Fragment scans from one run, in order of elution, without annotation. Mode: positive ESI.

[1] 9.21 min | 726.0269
99.0818  0.19
117.0916  1.00
157.1031  0.27
175.1360  0.78
186.1261  0.48
233.1178  0.18
233.1759  0.17
251.1880  0.17
273.1862  0.21
331.2152  0.26
389.2526  0.80
429.2834  0.18
447.2978  0.58
448.2995  0.24
496.3302  0.18
505.3402  0.72
563.3782  0.44
564.3817  0.22
621.4296  0.60
622.4302  0.22
679.4742  0.30
723.4025  0.73
723.6049  0.31
724.4034  0.30
724.4806  0.58

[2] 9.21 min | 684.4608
337.1085  0.07
338.1061  0.08
339.1062  0.06
364.3629  0.04
365.1421  0.08
365.3718  0.05
366.1439  0.13
367.1489  0.12
381.3877  0.28
382.3970  0.07
645.6414  0.17
646.6416  0.10
647.6360  0.04
661.4570  0.05
661.9669  0.04
680.9529  0.08
681.4712  0.07
684.4623  1.00

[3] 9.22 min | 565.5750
281.3009  0.15
282.2841  1.00
283.2837  0.18
299.3096  0.28
300.3113  0.04
309.3269  0.10
310.3150  0.88
311.3144  0.20
312.3275  0.05
327.3415  0.24
328.3415  0.05
337.1103  0.07
563.3835  0.10
565.5710  0.15

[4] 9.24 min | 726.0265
115.0760  0.17
117.0915  0.46
157.1087  0.15
175.1341  0.34
186.1278  0.23
215.1483  0.19
233.1800  0.30
234.1803  0.11
313.2003  0.23
331.2150  0.15
337.1107  1.00
338.1118  0.17
372.2490  0.12
389.2516  0.22
438.2906  0.17
447.3037  0.55
448.3027  0.20
505.3404  0.27
561.3768  0.10
563.3817  0.47
564.3931  0.12
621.4276  0.33
667.3445  0.16
679.4645  0.34
723.3917  0.22
723.6139  0.14
724.4749  0.32

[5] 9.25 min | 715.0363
115.0767  0.63
117.0921  0.96
157.1068  0.28
157.1228  0.26
175.1346  0.42
186.1264  0.26
233.1766  0.30
313.2024  0.32
331.2120  0.27
371.2462  0.27
387.2424  0.32
389.2547  0.88
445.2852  0.27
447.2987  1.00
448.3037  0.24
503.3227  0.29
505.3411  0.99
506.3404  0.17
545.3737  0.15
561.3632  0.15
563.3821  0.65
564.3867  0.17
619.4086  0.20
621.4274  0.60
622.4312  0.20
677.4584  0.15
679.4667  0.52
680.4637  0.15

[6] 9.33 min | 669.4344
227.1321  0.05
325.2054  0.09
337.1056  0.05
365.1424  0.16
646.4323  0.12
666.4734  0.06
667.4146  0.26
669.4371  1.00

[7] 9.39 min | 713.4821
87.0463  0.06
99.0853  0.06
108.0881  0.13
115.0761  0.08
117.0919  0.10
137.1098  0.03
157.1253  0.09
166.1290  0.09
173.1178  0.03
175.1381  0.11
186.1274  0.04
224.1673  0.04
233.1772  0.09
313.1937  0.04
337.1089  0.10
389.2580  0.06
447.2976  0.09
467.3206  0.03
467.8095  0.04
503.3268  0.03
505.3406  0.04
563.3841  0.05
621.4238  0.09
679.4650  0.03
680.4615  0.03
690.4811  0.03
711.4431  0.13
713.4844  1.00

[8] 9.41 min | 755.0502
117.0929  0.62
157.1225  0.23
175.1326  0.57
186.1257  0.47
206.1394  0.20
215.1460  0.26
233.1816  0.42
313.2068  0.31
329.1943  0.23
331.2080  0.35
337.1104  0.36
371.2475  0.21
389.2530  0.76
445.2432  0.26
447.2994  1.00
505.3416  0.70
563.3827  0.55
621.4260  0.58
622.4191  0.22
679.4692  0.67
680.4626  0.23
737.5146  0.38
738.5055  0.26
752.5382  0.25
753.4982  0.20

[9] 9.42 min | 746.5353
81.0333  0.17
115.0765  0.46
117.0924  0.87
157.1056  0.28
157.1214  0.30
175.1345  0.53
186.1252  0.35
233.1769  0.35
255.1584  0.18
313.2014  0.33
331.2143  0.31
371.2451  0.19
389.2545  0.90
390.2596  0.19
445.2833  0.24
447.2971  1.00
448.3009  0.26
503.3248  0.22
505.3432  0.78
506.3427  0.29
563.3842  0.68
564.3869  0.23
621.4273  0.77
622.4319  0.20
679.4691  0.60
680.4683  0.28
737.5085  0.48
738.5187  0.18

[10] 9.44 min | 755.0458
115.0747  0.53
117.0920  0.83
157.1050  0.52
157.1214  0.41
175.1355  0.59
186.1259  0.54
215.1447  0.37
233.1748  0.26
273.1892  0.27
291.2211  0.25
313.2020  0.37
331.2100  0.27
371.2565  0.29
389.2569  0.87
390.2534  0.27
445.2735  0.27
447.2932  0.94
505.3445  1.00
506.3448  0.44
561.3671  0.28
563.3843  0.27
564.3839  0.27
621.4276  0.40
622.4266  0.49
679.4663  0.60
680.4619  0.26
737.5106  0.52
738.5087  0.24

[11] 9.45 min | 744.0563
99.0828  0.16
115.0773  0.55
117.0920  0.56
157.1047  0.24
157.1202  0.30
175.1336  0.42
186.1264  0.28
233.1764  0.34
313.1992  0.29
331.2098  0.18
387.2390  0.25
389.2555  0.76
445.2839  0.41
447.2987  1.00
448.2998  0.20
503.3264  0.20
505.3400  0.83
506.3436  0.23
561.3668  0.28
563.3815  0.73
564.3898  0.17
619.4063  0.20
621.4244  0.63
679.4691  0.73
680.4689  0.20
737.5074  0.59
738.5092  0.18
742.4974  0.29

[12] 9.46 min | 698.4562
101.0620  0.08
117.0929  0.05
337.1056  0.06
384.3317  0.08
675.9507  0.05
698.4550  1.00

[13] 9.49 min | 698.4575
337.1039  0.10
401.3552  0.06
417.2480  0.05
675.4584  0.08
698.4581  1.00

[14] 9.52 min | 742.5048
87.0446  0.04
115.0752  0.16
117.0939  0.11
156.0972  0.03
157.1042  0.05
157.1253  0.04
175.1322  0.05
233.1787  0.05
331.2174  0.03
337.1040  0.03
387.2375  0.08
389.2499  0.07
445.2776  0.07
446.2892  0.03
447.2987  0.09
503.3276  0.07
505.3443  0.10
561.3644  0.03
563.3788  0.05
619.4097  0.04
621.4258  0.08
622.4301  0.03
677.4528  0.03
679.4727  0.07
680.4757  0.04
719.4993  0.04
737.5132  0.07
742.5019  1.00

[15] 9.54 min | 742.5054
87.0438  0.02
115.0756  0.07
117.0935  0.06
157.1242  0.03
173.1243  0.02
186.1255  0.02
231.1616  0.03
329.1969  0.03
366.1436  0.03
387.2354  0.04
389.2443  0.04
445.2840  0.03
447.2954  0.07
503.3207  0.03
505.3356  0.06
563.3859  0.04
619.4103  0.02
621.4204  0.06
677.4493  0.02
737.5075  0.04
742.5018  1.00

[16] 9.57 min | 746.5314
115.0745  0.15
117.0920  0.05
387.2256  0.05
445.2813  0.07
505.3390  0.06
563.3874  0.06
619.4188  0.06
679.4671  0.04
742.5071  0.05
743.0065  1.00
743.5040  0.66
744.0023  0.23
744.5135  0.20
744.8516  0.37

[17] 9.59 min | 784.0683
117.0915  1.00
157.1061  0.36
175.1359  0.59
186.1257  0.36
233.1802  0.51
244.1641  0.20
255.1614  0.26
313.2016  0.21
331.2117  0.53
337.1130  0.20
389.2599  0.46
390.2578  0.27
447.2995  0.80
505.3379  0.53
563.3900  0.83
564.3533  0.24
564.3888  0.22
621.4315  0.49
679.4686  0.50
680.4667  0.27
725.5020  0.17
725.8423  0.49
726.1677  0.48
737.4945  0.37

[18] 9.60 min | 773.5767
115.0770  0.38
117.0920  0.68
157.1054  0.26
157.1233  0.25
175.1347  0.44
186.1251  0.29
215.1455  0.16
233.1768  0.39
313.2013  0.24
331.2118  0.18
389.2545  0.80
390.2569  0.18
429.2839  0.18
445.2827  0.24
447.2976  1.00
448.3014  0.17
505.3392  0.90
506.3458  0.25
563.3815  0.87
564.3832  0.26
619.4055  0.16
621.4266  0.67
622.4233  0.25
677.4523  0.16
679.4649  0.59
680.4716  0.25
737.5128  0.44
738.5162  0.29

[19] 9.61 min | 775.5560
81.0334  0.16
99.0816  0.22
115.0760  0.31
117.0926  0.76
157.1075  0.29
175.1339  0.50
186.1261  0.40
233.1766  0.31
313.2021  0.33
331.2141  0.37
371.2433  0.22
387.2381  0.23
389.2549  0.81
445.2815  0.26
447.2974  1.00
448.3001  0.22
503.3233  0.18
505.3393  0.79
506.3444  0.17
561.3701  0.17
563.3823  0.75
564.3880  0.24
619.4077  0.19
621.4232  0.77
622.4323  0.28
679.4657  0.60
680.4720  0.20
737.5066  0.44

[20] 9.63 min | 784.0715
87.0458  0.32
99.0839  0.36
117.0917  1.00
157.1044  0.68
175.1351  0.97
186.1263  0.49
215.1425  0.24
233.1773  0.67
313.2034  0.28
389.2545  0.73
445.2851  0.24
447.2975  0.98
487.3241  0.25
505.3409  0.83
506.3372  0.35
561.3665  0.34
563.3879  0.85
564.3903  0.46
621.4251  0.99
622.4324  0.35
679.4730  0.92
680.4766  0.40
725.8425  0.43
726.1602  0.22
737.5089  0.43
738.5111  0.54

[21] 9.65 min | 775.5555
115.0768  0.53
117.0921  0.70
157.1050  0.29
157.1229  0.24
175.1346  0.65
186.1247  0.33
233.1742  0.22
313.2018  0.18
331.2144  0.18
387.2369  0.24
389.2559  0.88
390.2585  0.21
445.2821  0.37
447.2963  0.96
448.3010  0.22
503.3219  0.31
505.3398  1.00
561.3656  0.19
563.3790  0.65
564.3859  0.27
619.4086  0.20
621.4274  0.66
622.4266  0.18
679.4647  0.66
737.5101  0.40
738.5167  0.17
772.0318  0.21
772.5201  0.22

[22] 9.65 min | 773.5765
99.0816  0.24
115.0759  0.56
117.0924  0.79
157.1051  0.42
157.1236  0.32
175.1338  0.52
186.1248  0.32
233.1768  0.27
313.2025  0.31
331.2134  0.29
371.2429  0.20
387.2382  0.38
389.2555  0.82
445.2780  0.25
447.2977  0.84
503.3212  0.29
505.3380  1.00
506.3418  0.26
563.3834  0.76
564.3939  0.20
619.4087  0.23
621.4277  0.64
622.4292  0.24
679.4661  0.61
680.4735  0.22
737.5093  0.52
771.5228  0.72
772.0256  0.46

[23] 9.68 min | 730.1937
87.0479  0.05
99.0841  0.05
108.0883  0.07
115.0774  0.05
117.0918  0.09
118.0957  0.05
137.1073  0.05
157.1235  0.07
175.1351  0.21
233.1769  0.07
291.2208  0.06
337.1087  0.07
447.3024  0.06
505.3347  0.07
621.4341  0.08
679.4649  0.05
704.4745  0.10
726.5049  0.11
727.4782  1.00
727.8985  0.08
727.9810  0.89
728.4825  0.34

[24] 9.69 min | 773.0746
87.0450  0.06
99.0815  0.09
115.0769  0.37
117.0923  0.27
157.1060  0.12
175.1359  0.18
186.1256  0.08
233.1788  0.12
313.1996  0.10
331.2109  0.08
387.2399  0.15
389.2525  0.18
445.2819  0.13
447.2956  0.26
448.3025  0.08
503.3266  0.13
505.3370  0.26
506.3499  0.07
561.3663  0.07
563.3812  0.24
619.4118  0.07
621.4252  0.20
677.4547  0.08
679.4672  0.16
680.4678  0.07
737.5135  0.17
738.5115  0.07
771.5232  1.00

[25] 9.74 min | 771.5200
115.0775  0.09
117.0894  0.08
157.1048  0.04
175.1357  0.04
186.1256  0.04
233.1734  0.05
331.2173  0.03
387.2358  0.06
389.2527  0.09
447.3037  0.10
448.2953  0.05
503.3367  0.04
505.3428  0.09
563.3794  0.06
619.4055  0.04
621.4213  0.07
679.4623  0.06
737.5157  0.05
771.5220  1.00

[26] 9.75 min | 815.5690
117.0943  0.01
157.1043  0.01
157.1219  0.01
175.1352  0.02
233.1799  0.01
337.1099  0.02
389.2497  0.02
447.3002  0.02
467.3166  0.01
505.3428  0.02
563.3816  0.02
564.3743  0.01
603.4091  0.01
621.4226  0.01
679.4545  0.01
737.4966  0.01
815.5685  1.00

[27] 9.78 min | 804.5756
99.0818  0.20
115.0755  0.32
117.0922  0.86
157.1053  0.23
157.1236  0.33
175.1343  0.76
186.1255  0.45
233.1775  0.39
313.2018  0.31
331.2128  0.29
389.2546  0.71
390.2556  0.20
445.2859  0.17
447.2975  0.90
448.3027  0.32
503.3260  0.21
505.3398  1.00
506.3437  0.26
563.3834  0.77
564.3870  0.25
621.4222  0.68
622.4294  0.30
679.4653  0.51
680.4673  0.23
737.5061  0.49
738.5108  0.23
745.1846  0.35
795.5533  0.38

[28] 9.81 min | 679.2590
337.1085  0.41
338.1100  0.07
339.1150  0.03
365.1393  1.00
366.1410  0.20
367.1439  0.04
677.4104  0.03

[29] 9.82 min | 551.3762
155.0810  0.08
174.0739  0.19
175.0712  0.06
203.0956  0.14
209.0306  0.06
232.1162  0.06
233.1149  0.10
249.0670  0.10
551.3752  1.00

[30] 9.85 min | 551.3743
174.0735  0.10
175.0742  0.05
203.0960  0.06
204.0878  0.07
232.1163  0.09
233.1166  0.05
249.0610  0.09
551.3759  1.00

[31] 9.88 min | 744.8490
115.0799  0.04
232.1127  0.04
273.1901  0.04
313.1955  0.04
337.1033  0.06
380.7514  0.04
438.2903  0.04
467.3085  0.05
505.3341  0.06
621.4285  0.04
679.4739  0.04
744.8503  1.00

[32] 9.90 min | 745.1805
447.2634  0.04
554.8749  0.04
745.1818  1.00

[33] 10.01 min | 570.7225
117.0905  0.02
155.0786  0.03
174.0748  0.05
203.0975  0.03
204.0748  0.02
232.1151  0.04
233.1131  0.02
249.0708  0.03
261.1349  0.03
365.1493  0.03
447.2827  0.03
539.2797  0.02
570.7231  1.00

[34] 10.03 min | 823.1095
59.0532  0.08
79.0647  0.05
87.0452  0.25
99.0821  0.32
101.0957  0.08
108.0871  0.90
115.0768  0.45
117.0919  1.00
118.0958  0.09
137.1079  0.43
157.1238  0.35
158.1272  0.10
159.1384  0.06
166.1265  0.11
173.1184  0.05
175.1350  0.85
195.1494  0.08
224.1731  0.07
231.1652  0.06
233.1761  0.49
234.1797  0.06
291.2258  0.10
367.2624  0.14
425.3183  0.16
483.3530  0.07

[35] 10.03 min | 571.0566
174.0733  0.04
204.0917  0.03
209.0284  0.02
232.1161  0.04
233.1122  0.02
247.0486  0.02
251.0607  0.02
387.2317  0.02
389.2523  0.02
447.2921  0.02
505.3482  0.02
563.3868  0.02
571.0560  1.00

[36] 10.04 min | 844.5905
117.0924  0.02
175.1398  0.01
186.1229  0.01
233.1735  0.01
244.1680  0.01
331.2192  0.01
337.1034  0.01
389.2594  0.01
447.3038  0.01
503.3328  0.01
505.3402  0.02
563.3760  0.01
564.3839  0.01
621.4188  0.02
679.4664  0.02
680.4655  0.01
737.5086  0.01
795.5539  0.01
844.5872  1.00

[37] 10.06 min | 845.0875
108.0894  0.01
117.0939  0.01
157.1173  0.01
233.1771  0.01
389.2559  0.01
447.3030  0.02
505.3306  0.02
563.3866  0.02
621.4170  0.01
679.4669  0.02
737.5026  0.02
843.0753  0.01
843.5820  0.13
845.0891  1.00

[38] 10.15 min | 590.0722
204.0935  0.05
261.1385  0.05
539.2780  0.03
587.5547  0.03
590.0679  1.00

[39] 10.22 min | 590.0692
155.0786  0.01
174.0710  0.02
175.0689  0.01
203.0937  0.02
204.0897  0.01
209.0353  0.01
232.1171  0.03
233.1124  0.01
249.0671  0.02
251.0598  0.01
261.1393  0.01
365.1443  0.01
371.2531  0.01
389.2497  0.02
447.2974  0.01
505.3451  0.01
539.2717  0.01
559.0272  0.01
563.3794  0.01
587.5519  0.01
590.0696  1.00

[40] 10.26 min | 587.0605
115.0754  0.30
117.0911  0.37
155.0774  0.35
174.0727  0.47
175.1369  0.24
203.0954  0.96
204.0940  0.27
232.1167  0.55
247.0528  0.23
261.1406  0.41
262.1328  0.23
291.1529  0.27
351.2295  0.23
371.2516  0.20
380.2581  0.19
389.2552  0.30
409.2663  0.26
438.7928  0.35
447.2956  0.61
467.3161  0.29
505.3362  0.24
525.3616  0.21
558.0222  1.00

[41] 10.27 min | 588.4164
154.0575  0.32
155.0821  0.62
174.0741  0.49
203.0972  0.44
204.0950  0.36
232.1130  1.00
233.1155  0.39
249.0651  0.41
261.1349  0.47
290.1554  0.51
389.2546  0.42
447.2930  0.50
505.3335  0.43
558.0150  0.72
563.3804  0.32

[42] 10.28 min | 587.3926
117.0924  0.28
174.0696  0.64
175.0711  0.47
203.0926  0.87
204.0982  0.34
209.0347  0.39
232.1128  0.90
233.1128  0.43
337.0991  0.35
348.2056  0.26
389.2499  0.44
409.2684  0.28
447.2935  0.27
467.3117  0.47
475.9942  0.32
558.0206  1.00

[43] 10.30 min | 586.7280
117.0921  0.29
155.0807  0.42
174.0727  0.69
175.1368  0.51
203.0949  1.00
204.0915  0.32
232.1145  0.72
233.1754  0.29
249.0683  0.50
261.1365  0.53
262.1355  0.31
342.2266  0.29
351.7322  0.32
371.2437  0.37
380.7555  0.32
389.2486  0.28
409.2717  0.31
447.2913  0.68
468.3123  0.31
496.3297  0.31
558.0219  0.81
564.3793  0.28

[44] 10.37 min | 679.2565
337.1060  0.46
338.1107  0.07
365.1383  1.00
366.1396  0.17
367.1444  0.03
677.4177  0.04

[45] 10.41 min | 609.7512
81.0309  0.01
115.0769  0.01
117.0911  0.02
154.0546  0.01
174.0736  0.02
175.0695  0.01
175.0922  0.01
203.0970  0.02
204.0923  0.01
232.1156  0.01
249.0654  0.01
365.1491  0.01
371.2448  0.01
389.2522  0.01
400.7685  0.01
429.2868  0.01
438.2864  0.01
447.2965  0.02
467.3129  0.01
487.3290  0.01
505.3379  0.02
526.3560  0.01
563.3860  0.01
564.3831  0.01
597.3170  0.01
608.0754  0.01
609.7495  1.00

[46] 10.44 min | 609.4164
115.0771  0.01
117.0910  0.01
155.0818  0.01
174.0714  0.01
183.0769  0.01
203.0960  0.02
204.0936  0.01
232.1125  0.02
247.0491  0.01
249.0647  0.02
261.1357  0.01
273.1729  0.01
307.1067  0.01
313.1982  0.01
365.1547  0.01
371.2425  0.01
380.2505  0.01
387.2408  0.01
389.2536  0.02
409.2655  0.01
438.2938  0.01
447.2956  0.02
467.3084  0.01
505.3404  0.02
539.2714  0.01
563.3777  0.02
597.3090  0.01
609.4168  1.00

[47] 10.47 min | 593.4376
59.0524  0.13
87.0448  0.42
99.0804  0.18
108.0871  1.00
115.0758  0.41
117.0915  0.81
137.1066  0.43
157.1224  0.41
166.1284  0.18
175.1342  0.50
177.1204  0.10
195.1505  0.24
233.1759  0.29
255.1615  0.11
313.1990  0.22
331.2129  0.16
371.2408  0.11
387.2444  0.09
389.2528  0.55
429.2836  0.19
445.2817  0.10
447.2932  0.55
448.2971  0.16
487.3237  0.16
503.3238  0.14
505.3377  0.58
506.3465  0.10
563.3771  0.43

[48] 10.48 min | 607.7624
108.0836  0.22
134.0417  0.26
155.0782  0.32
174.0731  1.00
175.0706  0.46
175.1320  0.24
203.0933  1.00
204.0896  0.40
209.0308  0.29
232.1173  0.54
249.0665  0.34
261.1353  0.37
322.2047  0.25
371.2385  0.28
389.2517  0.36
409.2682  0.36
438.2893  0.35
447.2973  0.47
448.2975  0.28
467.3181  0.44
467.8155  0.32
481.2241  0.22
496.3296  0.31
505.3323  0.54
525.3481  0.35
554.3843  0.24
563.3798  0.62
605.4456  0.28

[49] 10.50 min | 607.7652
155.0822  0.61
174.0743  1.00
203.0920  0.90
205.0888  0.40
232.1166  0.79
249.0641  0.93
261.1272  0.74
262.1350  0.49
305.0953  0.38
307.1085  0.51
328.1919  0.41
342.2240  0.34
389.2542  0.98
390.2610  0.37
409.2736  0.43
447.2910  0.61
448.2930  0.36
467.3099  0.66
505.3483  0.91
525.3586  0.36
563.3832  0.69
564.3859  0.35
597.3113  0.52
604.4573  0.50

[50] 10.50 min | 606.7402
115.0748  0.32
117.0918  0.57
155.0796  0.98
174.0727  0.76
175.1351  0.55
203.0940  1.00
232.1105  0.55
249.0649  0.41
262.1364  0.48
307.1065  0.33
365.1259  0.33
371.2459  0.45
380.2513  0.35
389.2563  0.83
409.2714  0.47
409.7601  0.35
423.2009  0.32
438.2886  0.46
447.2977  0.52
467.3080  0.32
481.2326  0.38
505.3339  0.92
525.3495  0.35
563.3566  0.32

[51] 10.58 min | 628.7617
117.0915  0.02
155.0796  0.02
157.0995  0.02
175.1320  0.03
249.0621  0.02
286.8814  0.02
389.2620  0.02
409.2719  0.02
447.2937  0.02
467.3149  0.02
496.3334  0.02
505.3363  0.04
563.3765  0.02
621.4209  0.02
625.3858  0.02
628.7631  1.00

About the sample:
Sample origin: Homo sapiens
Instrument: maXis
Study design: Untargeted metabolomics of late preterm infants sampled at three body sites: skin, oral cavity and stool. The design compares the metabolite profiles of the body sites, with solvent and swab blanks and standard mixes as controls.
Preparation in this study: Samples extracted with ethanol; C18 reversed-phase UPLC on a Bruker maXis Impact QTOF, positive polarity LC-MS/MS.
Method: C18 RP-UPLC maXis Impact positive mode
Material: skin swab
Clinical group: healthy late preterm infant
Tags: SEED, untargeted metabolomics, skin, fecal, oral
